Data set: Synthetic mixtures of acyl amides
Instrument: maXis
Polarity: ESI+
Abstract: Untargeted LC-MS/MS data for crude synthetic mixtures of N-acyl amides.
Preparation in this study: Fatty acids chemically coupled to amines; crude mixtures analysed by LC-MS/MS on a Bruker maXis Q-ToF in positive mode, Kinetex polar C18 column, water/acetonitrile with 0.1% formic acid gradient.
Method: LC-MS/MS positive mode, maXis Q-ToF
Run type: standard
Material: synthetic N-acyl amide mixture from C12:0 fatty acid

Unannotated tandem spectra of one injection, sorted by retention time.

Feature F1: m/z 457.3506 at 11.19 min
dominant [above 25% of base peak]: 457.3496
intermediate [5-25%]: 123.0427
minor [below 5%]: 121.0650 137.0584 165.0528 173.0171 181.0847 183.0636 197.0799 209.0782 211.1010 223.0965 237.1135 255.1237 265.1442 267.1201 268.1260 269.1341 311.1445 323.1496 325.1642 455.3378

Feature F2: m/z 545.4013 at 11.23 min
dominant [above 25% of base peak]: 545.4012
minor [below 5%]: 107.0477 123.0435 137.0563 181.0846 193.0841 195.0947 209.0805 223.0954 235.1263 239.1261 253.1022 255.1228 271.1223 277.1421 293.1695 295.1516 325.1559 349.1767 489.3971 543.3934 543.4434

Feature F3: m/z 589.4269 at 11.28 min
dominant [above 25% of base peak]: 589.4258
intermediate [5-25%]: 123.0423 587.3734 587.5476
minor [below 5%]: 137.0576 163.0724 169.0465 181.0863 197.0789 209.0777 237.1101 249.1119 251.1282 255.1210 267.1139 269.1358 283.1089 295.1478 329.1530 586.5294 587.3012 587.4216

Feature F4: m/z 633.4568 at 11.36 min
dominant [above 25% of base peak]: 633.4579
intermediate [5-25%]: 197.0803
minor [below 5%]: 123.0423 123.0766 137.0585 183.0631 207.0996 211.0941 233.1144 255.1185 269.1397 277.1431 279.1569 291.1601 307.1541 311.1484 323.1557 329.1601 330.1661 631.3472 631.4388 631.4917

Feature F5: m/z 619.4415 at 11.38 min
dominant [above 25% of base peak]: 619.4412
minor [below 5%]: 103.0140 123.0404 137.0575 165.0531 179.0740 181.0837 193.0838 197.0811 207.1023 209.0818 223.0969 237.1130 253.1403 265.1051 311.1495 319.1887 329.1580 540.0101 616.4478 617.4226 617.5432

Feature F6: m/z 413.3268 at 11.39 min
dominant [above 25% of base peak]: 413.3255
intermediate [5-25%]: 123.0430 209.0789
minor [below 5%]: 121.0638 125.0229 137.0583 163.0685 181.0875 205.0876 207.1006 221.1118 223.0954 237.1182 251.0894 255.1254 279.1579 283.1222 411.2023

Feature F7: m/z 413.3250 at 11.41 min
dominant [above 25% of base peak]: 413.3251
intermediate [5-25%]: 123.0437 209.0793 223.0956
minor [below 5%]: 121.0622 181.0846 193.0839 195.0987 281.1163 283.1134 411.2042 411.2436

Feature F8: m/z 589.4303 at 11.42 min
dominant [above 25% of base peak]: 589.4295
intermediate [5-25%]: 123.0424
minor [below 5%]: 137.0575 179.0714 181.0842 195.1003 197.0807 209.0797 210.0821 211.0954 237.1120 253.1068 255.1201 269.1389 271.1178 325.1585 329.1617 587.2894 587.3667 587.3970 587.4496 587.5452

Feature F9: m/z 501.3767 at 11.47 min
dominant [above 25% of base peak]: 501.3761
minor [below 5%]: 121.0633 123.0433 137.0582 165.0881 181.0813 183.0635 195.0976 196.1051 197.0779 209.0787 219.1415 223.0955 235.1304 237.1137 253.1038 255.1236 279.1179 307.1560 313.1956 499.2656 499.3676

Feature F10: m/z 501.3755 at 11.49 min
dominant [above 25% of base peak]: 501.3759
minor [below 5%]: 123.0410 139.0364 147.0018 164.0842 165.0530 179.1000 181.0816 183.0658 195.1025 197.0796 207.0997 209.0795 235.1307 237.1104 253.1075 253.1393 255.1246 295.1524 326.1667 443.3354 499.3623

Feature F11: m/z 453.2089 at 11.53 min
dominant [above 25% of base peak]: 121.0661 123.0412 132.9882 153.0527 163.0715 165.0890 177.0893 179.0681 179.1032 181.0845 193.0825 205.0835 209.0795 211.0922 223.0941 235.1308 237.1140 263.1607 323.1507 451.1922 451.2692 451.2995

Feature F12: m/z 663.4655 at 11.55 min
dominant [above 25% of base peak]: 663.4630
minor [below 5%]: 123.0418 137.0571 195.0983 197.0773 209.0807 223.0965 235.0977 249.1108 263.1251 265.1056 295.1104 309.1672 328.0883 329.1618 335.1418 339.1371 377.1679 660.5613 661.3330 661.4178 661.4575

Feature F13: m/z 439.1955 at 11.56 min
dominant [above 25% of base peak]: 123.0426 137.0600 181.0851 193.0834 209.0794 237.1119 251.1222 253.1084 255.1228 267.1190 437.1793 437.2343
intermediate [5-25%]: 121.0630 151.0714 163.0722 177.0881 197.0788 221.1133 223.0952 249.1078 293.1357 439.1955

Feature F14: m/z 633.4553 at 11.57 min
dominant [above 25% of base peak]: 633.4545
intermediate [5-25%]: 123.0436 631.4513
minor [below 5%]: 137.0599 179.0683 181.0829 197.0784 209.0792 237.1124 251.1223 253.1074 253.1441 255.1232 267.1203 321.1305 323.1450 329.1619 345.1572 571.5079 631.2939 631.3611 631.5380

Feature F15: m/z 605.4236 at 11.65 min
dominant [above 25% of base peak]: 605.4252
intermediate [5-25%]: 123.0435 237.1134
minor [below 5%]: 137.0594 179.0700 193.0869 195.0971 209.0777 211.0916 223.0936 235.1299 249.1075 251.1363 267.1277 291.1564 307.1529 323.1510 341.1560 363.2157 375.2179 603.4000 603.4670

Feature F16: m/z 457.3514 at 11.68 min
dominant [above 25% of base peak]: 457.3509
intermediate [5-25%]: 123.0419
minor [below 5%]: 111.0427 137.0589 163.0752 167.0355 177.0902 179.0684 181.0843 195.1016 197.0799 209.0797 221.1162 223.0956 235.1345 237.1117 251.1280 255.1250 261.1288 267.1251 323.1426 455.2212

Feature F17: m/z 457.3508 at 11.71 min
dominant [above 25% of base peak]: 457.3524
intermediate [5-25%]: 123.0422
minor [below 5%]: 121.0649 137.0580 138.0636 179.0678 181.0828 195.1028 197.0811 207.0991 209.0786 237.1126 255.1236 261.1342 279.1273 283.1205 291.1577 293.1371 325.1732 327.1495 455.2214 455.2580

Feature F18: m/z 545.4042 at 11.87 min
dominant [above 25% of base peak]: 545.4028
minor [below 5%]: 123.0423 164.0851 165.0546 179.0632 179.1079 181.0852 193.0853 193.1196 197.0783 209.0812 223.0956 235.1340 255.1288 271.1142 285.1433 295.1218 459.3229 487.3823 543.2653 543.3292 543.4368

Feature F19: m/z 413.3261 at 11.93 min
dominant [above 25% of base peak]: 413.3240
intermediate [5-25%]: 123.0424
minor [below 5%]: 121.0638 137.0609 179.0687 180.0754 181.0853 183.0652 191.0647 193.0837 197.0787 207.0987 209.0820 217.1046 223.0959 237.1119 251.0924 283.1198 327.1421 411.2033

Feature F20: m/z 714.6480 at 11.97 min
dominant [above 25% of base peak]: 714.6476
minor [below 5%]: 123.0415 137.0581 181.0847 195.0996 197.0816 209.0800 223.0961 237.1111 251.1246 253.1067 255.1203 267.1216 271.1124 295.1514 311.1497 329.1532 337.1666 655.5927 711.5732 711.6300 712.6224

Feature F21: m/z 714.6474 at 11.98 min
dominant [above 25% of base peak]: 714.6475
minor [below 5%]: 123.0368 137.0586 153.0564 181.0869 191.0701 193.0888 195.1042 197.0796 209.0786 211.0932 221.1152 223.0931 235.1326 237.1117 295.1558 311.1471 329.1528 383.1804 397.1843 711.6119 712.6276

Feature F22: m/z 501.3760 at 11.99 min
dominant [above 25% of base peak]: 501.3759
intermediate [5-25%]: 123.0412
minor [below 5%]: 90.9761 124.0452 137.0587 163.0751 181.0840 195.1010 197.0773 209.0795 221.1157 223.0920 235.1305 237.1102 255.1196 295.1548 329.1468 369.1781 411.1997 445.3574 499.3050 499.3781

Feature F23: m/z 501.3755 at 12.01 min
dominant [above 25% of base peak]: 501.3758
intermediate [5-25%]: 123.0407
minor [below 5%]: 125.0253 137.0568 179.0701 179.1077 181.0832 191.0681 193.0824 195.1004 197.0755 197.1215 209.0807 211.0902 237.1123 253.1035 253.1381 255.1241 293.1306 442.2445 485.4026 499.2444

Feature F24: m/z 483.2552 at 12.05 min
dominant [above 25% of base peak]: 123.0434 179.0687 181.0822 183.0660 193.0869 195.1006 209.0785 223.0947 237.1100 253.1404 295.1526 483.2578
intermediate [5-25%]: 121.0638 137.0575 165.0527 177.0927 235.1311 239.0857 283.1189 311.1474 353.1957 480.4454

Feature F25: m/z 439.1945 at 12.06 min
dominant [above 25% of base peak]: 123.0410 137.0589 177.0887 181.0836 193.0854 209.0769 211.0946 237.1121 251.1259 253.1031 437.1754 437.2337
intermediate [5-25%]: 179.0691 183.0642 197.0821 205.0848 222.1215 223.0940 249.1096 267.1211 351.1823 436.1977

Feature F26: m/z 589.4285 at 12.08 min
dominant [above 25% of base peak]: 589.4282
intermediate [5-25%]: 123.0421
minor [below 5%]: 158.9683 177.0865 179.0692 181.0821 193.0846 195.1012 197.0811 209.0757 219.1371 223.0983 237.1084 239.0936 249.1108 253.1043 255.1199 291.1230 329.1576 587.3358 587.4219 587.5010

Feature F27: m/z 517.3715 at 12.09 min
dominant [above 25% of base peak]: 517.3716
minor [below 5%]: 123.0426 137.0581 153.0498 181.0843 183.0637 195.0945 197.0795 207.0967 209.0767 231.0615 237.1107 237.1421 239.0889 255.1189 283.1481 311.1494 333.1664 460.3424 461.3631 515.3571 515.4455

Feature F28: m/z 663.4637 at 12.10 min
dominant [above 25% of base peak]: 663.4639
intermediate [5-25%]: 123.0419
minor [below 5%]: 137.0574 165.0532 177.0937 193.0875 209.1133 221.1159 237.1124 251.1237 253.1066 253.1429 281.1372 307.1518 337.1646 341.1575 365.1572 369.1892 379.1722 425.2235 661.3943 661.4469

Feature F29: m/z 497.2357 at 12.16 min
dominant [above 25% of base peak]: 123.0435 163.0731 179.0681 179.1048 181.0852 183.0623 191.0694 193.0786 195.0992 209.0777 219.1004 223.0954 235.1324 237.1103 265.1035 267.1215 295.1554 365.1557 494.5619 495.2269 495.2545 497.2370

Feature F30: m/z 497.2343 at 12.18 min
dominant [above 25% of base peak]: 123.0403 137.0589 165.0536 179.0670 181.0849 193.0831 195.1002 197.0819 205.0845 209.0809 223.0945 235.1309 237.1092 253.1072 295.1502 494.2660 495.2592
intermediate [5-25%]: 163.0743 165.0896 177.0913 207.0989 307.1639

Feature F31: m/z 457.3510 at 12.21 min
dominant [above 25% of base peak]: 457.3509
intermediate [5-25%]: 123.0428 137.0570
minor [below 5%]: 121.0633 139.0739 165.0535 181.0859 183.0629 193.0830 194.0900 197.0741 209.0794 223.0950 237.1108 239.1286 253.1413 267.1259 271.1242 397.1842 455.2253 455.2738 455.3443

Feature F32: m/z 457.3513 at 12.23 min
dominant [above 25% of base peak]: 457.3509
intermediate [5-25%]: 123.0417
minor [below 5%]: 124.0510 137.0616 177.0902 179.0690 181.0848 191.1055 193.0849 209.0795 221.0790 221.1119 231.0589 237.1104 251.0949 253.1432 255.1204 267.1270 271.1142 295.1480 309.1691

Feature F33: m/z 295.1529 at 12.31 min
dominant [above 25% of base peak]: 90.9771 158.9657
intermediate [5-25%]: 226.9505 237.1087 254.1358 293.1403

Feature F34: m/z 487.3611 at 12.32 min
dominant [above 25% of base peak]: 487.3591
intermediate [5-25%]: 158.9656 216.9223
minor [below 5%]: 90.9768
